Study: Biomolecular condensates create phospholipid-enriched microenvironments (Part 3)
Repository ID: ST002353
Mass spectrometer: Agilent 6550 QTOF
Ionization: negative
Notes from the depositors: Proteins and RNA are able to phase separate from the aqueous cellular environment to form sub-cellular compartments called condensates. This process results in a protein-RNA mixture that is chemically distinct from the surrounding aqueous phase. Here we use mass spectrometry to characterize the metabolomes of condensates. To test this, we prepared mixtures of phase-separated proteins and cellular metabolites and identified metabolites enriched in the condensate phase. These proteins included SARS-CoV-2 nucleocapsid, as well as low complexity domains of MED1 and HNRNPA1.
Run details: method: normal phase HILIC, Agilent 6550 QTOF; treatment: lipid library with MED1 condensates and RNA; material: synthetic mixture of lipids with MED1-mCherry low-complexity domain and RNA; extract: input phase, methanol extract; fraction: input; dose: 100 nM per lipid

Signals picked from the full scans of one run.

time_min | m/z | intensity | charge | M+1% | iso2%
25.56 | 325.985 | 6.3e3 | - | - | -
25.57 | 179.000 | 3.8e4 | - | - | -
25.57 | 142.020 | 2.7e4 | - | - | -
25.57 | 641.152 | 1.2e4 | - | - | -
25.57 | 253.999 | 7.5e3 | - | - | -
25.57 | 311.970 | 5.2e3 | - | - | -
25.59 | 192.029 | 1.2e4 | - | - | -
25.61 | 296.009 | 2.6e4 | - | - | -
25.61 | 297.006 | 2.6e4 | 1 | 19 | 19
25.61 | 341.008 | 1.3e4 | - | - | -
25.61 | 627.137 | 1.0e4 | - | - | -
25.61 | 282.013 | 5.0e3 | - | - | -
25.62 | 207.995 | 1.6e4 | - | - | -
25.62 | 295.012 | 1.6e4 | - | - | -
25.62 | 294.015 | 5.8e3 | - | - | -
25.62 | 243.990 | 4.2e3 | - | - | -
25.62 | 369.993 | 3.9e3 | - | - | -
25.64 | 208.992 | 2.9e4 | 1 | 21 | 28
25.64 | 355.027 | 1.3e4 | - | - | -
25.64 | 251.007 | 1.0e4 | - | - | -
25.64 | 268.013 | 8.5e3 | - | - | -
25.64 | 199.009 | 4.3e3 | - | - | -
25.64 | 323.001 | 4.2e3 | - | - | -
25.64 | 325.035 | 4.0e3 | - | - | -
25.66 | 269.006 | 8.6e3 | - | - | -
25.66 | 127.002 | 7.1e3 | - | - | -
25.66 | 151.038 | 5.9e3 | - | - | -
25.66 | 323.005 | 3.6e3 | - | - | -
25.67 | 223.009 | 2.5e4 | - | - | -
25.67 | 222.011 | 1.8e4 | - | - | -
25.67 | 254.995 | 8.4e3 | - | - | -
25.67 | 172.029 | 7.9e3 | - | - | -
25.67 | 312.022 | 7.8e3 | - | - | -
25.67 | 224.008 | 7.4e3 | - | - | -
25.67 | 449.166 | 7.1e3 | - | - | -
25.67 | 206.999 | 6.9e3 | - | - | -
25.67 | 281.027 | 6.4e3 | - | - | -
25.67 | 352.033 | 5.9e3 | - | - | -
25.67 | 326.029 | 4.7e3 | - | - | -
25.67 | 687.074 | 3.5e3 | - | - | -
25.69 | 252.002 | 2.3e4 | - | - | -
25.69 | 354.031 | 1.7e4 | - | - | -
25.69 | 353.032 | 1.2e4 | - | - | -
25.69 | 225.003 | 9.9e3 | - | - | -
25.69 | 308.037 | 6.8e3 | - | - | -
25.69 | 277.998 | 6.7e3 | - | - | -
25.69 | 701.090 | 5.3e3 | - | - | -
25.69 | 209.027 | 4.6e3 | - | - | -
25.71 | 267.014 | 4.0e4 | - | - | -
25.71 | 266.017 | 3.8e4 | - | - | -
25.71 | 309.027 | 2.5e4 | - | - | -
25.71 | 269.009 | 8.0e3 | - | - | -
25.71 | 278.996 | 6.8e3 | - | - | -
25.71 | 463.181 | 6.1e3 | - | - | -
25.71 | 311.149 | 5.4e3 | - | - | -
25.71 | 203.946 | 5.0e3 | - | - | -
25.71 | 447.037 | 3.6e3 | - | - | -
25.71 | 325.076 | 3.6e3 | - | - | -
25.72 | 633.187 | 6.0e3 | - | - | -
25.72 | 338.021 | 4.8e3 | - | - | -
25.72 | 283.013 | 4.5e3 | - | - | -
25.72 | 350.053 | 4.4e3 | - | - | -
25.72 | 337.017 | 4.3e3 | - | - | -
25.72 | 321.004 | 3.9e3 | - | - | -
25.72 | 324.037 | 3.6e3 | - | - | -
25.72 | 606.158 | 3.1e3 | - | - | -
25.74 | 679.108 | 8.0e3 | - | - | -
25.74 | 274.072 | 3.9e3 | - | - | -
25.74 | 146.989 | 3.8e3 | - | - | -
25.76 | 233.043 | 3.1e4 | - | - | -
25.76 | 147.030 | 1.0e4 | - | - | -
25.76 | 187.025 | 4.5e3 | - | - | -
25.76 | 971.198 | 3.6e3 | - | - | -
25.76 | 644.114 | 3.4e3 | - | - | -
25.77 | 163.040 | 1.5e4 | - | - | -
25.77 | 665.093 | 6.5e3 | - | - | -
25.77 | 703.050 | 4.6e3 | - | - | -
25.77 | 400.203 | 4.4e3 | - | - | -
25.79 | 42.002 | 2.1e4 | - | - | -
25.79 | 162.043 | 1.1e4 | - | - | -
25.79 | 440.993 | 4.9e3 | - | - | -
25.79 | 206.049 | 4.6e3 | - | - | -
25.81 | 191.035 | 1.6e4 | - | - | -
25.81 | 235.041 | 1.2e4 | - | - | -
25.81 | 215.042 | 8.9e3 | - | - | -
25.81 | 681.066 | 7.4e3 | - | - | -
25.81 | 177.055 | 5.8e3 | - | - | -
25.81 | 92.996 | 4.7e3 | - | - | -
25.81 | 161.046 | 4.6e3 | - | - | -
25.81 | 671.140 | 4.4e3 | - | - | -
25.81 | 102.064 | 3.8e3 | - | - | -
25.82 | 388.979 | 8.6e3 | - | - | -
25.82 | 717.064 | 5.3e3 | - | - | -
25.82 | 202.038 | 5.1e3 | - | - | -
25.82 | 204.992 | 4.3e3 | - | - | -
25.82 | 266.183 | 3.8e3 | - | - | -
25.82 | 611.205 | 3.8e3 | - | - | -
25.82 | 197.118 | 3.6e3 | - | - | -
25.82 | 196.071 | 3.5e3 | - | - | -
25.84 | 695.081 | 9.5e3 | - | - | -
25.84 | 277.048 | 9.4e3 | - | - | -
25.84 | 165.092 | 6.4e3 | - | - | -
25.84 | 981.018 | 5.4e3 | - | - | -
25.84 | 416.023 | 5.3e3 | - | - | -
25.84 | 484.202 | 5.0e3 | - | - | -
25.84 | 443.188 | 4.3e3 | - | - | -
25.84 | 279.123 | 4.2e3 | - | - | -
25.84 | 205.050 | 4.1e3 | - | - | -
25.84 | 247.046 | 3.9e3 | - | - | -
25.84 | 212.075 | 3.6e3 | - | - | -
25.86 | 436.979 | 1.2e4 | - | - | -
25.86 | 209.081 | 1.0e4 | - | - | -
25.86 | 196.026 | 8.5e3 | - | - | -
25.86 | 253.107 | 7.3e3 | - | - | -
25.86 | 138.020 | 7.2e3 | - | - | -
25.86 | 266.111 | 5.9e3 | - | - | -
25.86 | 438.981 | 5.8e3 | - | - | -
25.86 | 267.158 | 5.3e3 | - | - | -
25.86 | 719.024 | 4.8e3 | - | - | -
25.86 | 463.015 | 4.6e3 | - | - | -
25.86 | 273.148 | 3.6e3 | - | - | -
25.87 | 366.995 | 3.5e4 | - | - | -
25.87 | 418.031 | 2.4e4 | 1 | 31 | -
25.87 | 369.192 | 2.3e4 | - | - | -
25.87 | 325.165 | 1.9e4 | 1 | 23 | -
25.87 | 194.090 | 1.9e4 | - | - | -
25.87 | 237.147 | 1.9e4 | - | - | -
25.87 | 252.133 | 1.9e4 | - | - | -
25.87 | 208.142 | 1.8e4 | - | - | -
25.87 | 281.156 | 1.7e4 | - | - | -
25.87 | 339.181 | 1.7e4 | - | - | -
25.87 | 164.042 | 1.6e4 | - | - | -
25.87 | 265.180 | 1.6e4 | - | - | -
25.87 | 404.953 | 1.6e4 | - | - | -
25.87 | 655.420 | 1.6e4 | 1 | 40 | -
25.87 | 179.071 | 1.5e4 | - | - | -
25.87 | 277.144 | 1.5e4 | - | - | -
25.87 | 167.071 | 1.4e4 | - | - | -
25.87 | 395.243 | 1.4e4 | - | - | -
25.87 | 235.097 | 1.3e4 | - | - | -
25.87 | 228.134 | 1.3e4 | - | - | -
25.87 | 407.158 | 1.2e4 | - | - | -
25.87 | 367.177 | 1.2e4 | - | - | -
25.87 | 297.170 | 1.2e4 | - | - | -
25.87 | 235.133 | 1.1e4 | - | - | -
25.87 | 254.147 | 1.1e4 | - | - | -
25.87 | 203.035 | 1.1e4 | - | - | -
25.87 | 213.113 | 1.0e4 | - | - | -
25.87 | 283.059 | 1.0e4 | - | - | -
25.87 | 168.030 | 1.0e4 | - | - | -
25.87 | 368.215 | 1.0e4 | - | - | -
25.87 | 266.149 | 9.4e3 | - | - | -
25.87 | 351.180 | 9.3e3 | - | - | -
25.87 | 267.087 | 9.0e3 | - | - | -
25.87 | 198.041 | 8.9e3 | - | - | -
25.87 | 212.137 | 8.5e3 | - | - | -
25.87 | 211.098 | 8.5e3 | - | - | -
25.87 | 697.041 | 8.5e3 | - | - | -
25.87 | 341.196 | 8.0e3 | - | - | -
25.87 | 283.118 | 8.0e3 | - | - | -
25.87 | 267.123 | 7.8e3 | - | - | -
25.87 | 183.004 | 7.7e3 | - | - | -
25.87 | 327.180 | 7.5e3 | - | - | -
25.87 | 299.149 | 7.3e3 | - | - | -
25.87 | 225.078 | 7.1e3 | - | - | -
25.87 | 353.194 | 6.6e3 | - | - | -
25.87 | 282.107 | 6.5e3 | - | - | -
25.87 | 341.161 | 6.4e3 | - | - | -
25.87 | 213.076 | 6.2e3 | - | - | -
25.87 | 313.165 | 6.1e3 | - | - | -
25.87 | 485.200 | 5.8e3 | - | - | -
25.87 | 169.050 | 5.7e3 | - | - | -
25.87 | 257.103 | 5.6e3 | - | - | -
25.87 | 280.161 | 5.3e3 | - | - | -
25.87 | 770.994 | 5.3e3 | - | - | -
25.87 | 214.050 | 5.2e3 | - | - | -
25.87 | 127.041 | 5.0e3 | - | - | -
25.87 | 220.103 | 5.0e3 | - | - | -
25.87 | 128.998 | 4.8e3 | - | - | -
25.87 | 221.081 | 4.6e3 | - | - | -
25.87 | 182.989 | 4.6e3 | - | - | -
25.87 | 221.118 | 4.5e3 | - | - | -
25.87 | 256.163 | 4.3e3 | - | - | -
25.87 | 125.061 | 3.8e3 | - | - | -
25.89 | 381.011 | 2.3e4 | - | - | -
25.89 | 399.200 | 2.1e4 | - | - | -
25.89 | 673.100 | 1.8e4 | - | - | -
25.89 | 229.011 | 1.3e4 | - | - | -
25.89 | 155.071 | 1.3e4 | - | - | -
25.89 | 325.196 | 1.2e4 | - | - | -
25.89 | 227.092 | 1.2e4 | - | - | -
25.89 | 711.056 | 1.1e4 | - | - | -
25.89 | 295.180 | 1.0e4 | - | - | -
25.89 | 270.142 | 1.0e4 | - | - | -
25.89 | 115.040 | 9.9e3 | - | - | -
25.89 | 345.053 | 9.6e3 | - | - | -
25.89 | 345.151 | 9.6e3 | - | - | -
25.89 | 236.103 | 8.7e3 | - | - | -
25.89 | 249.113 | 8.6e3 | - | - | -
25.89 | 166.062 | 8.1e3 | - | - | -
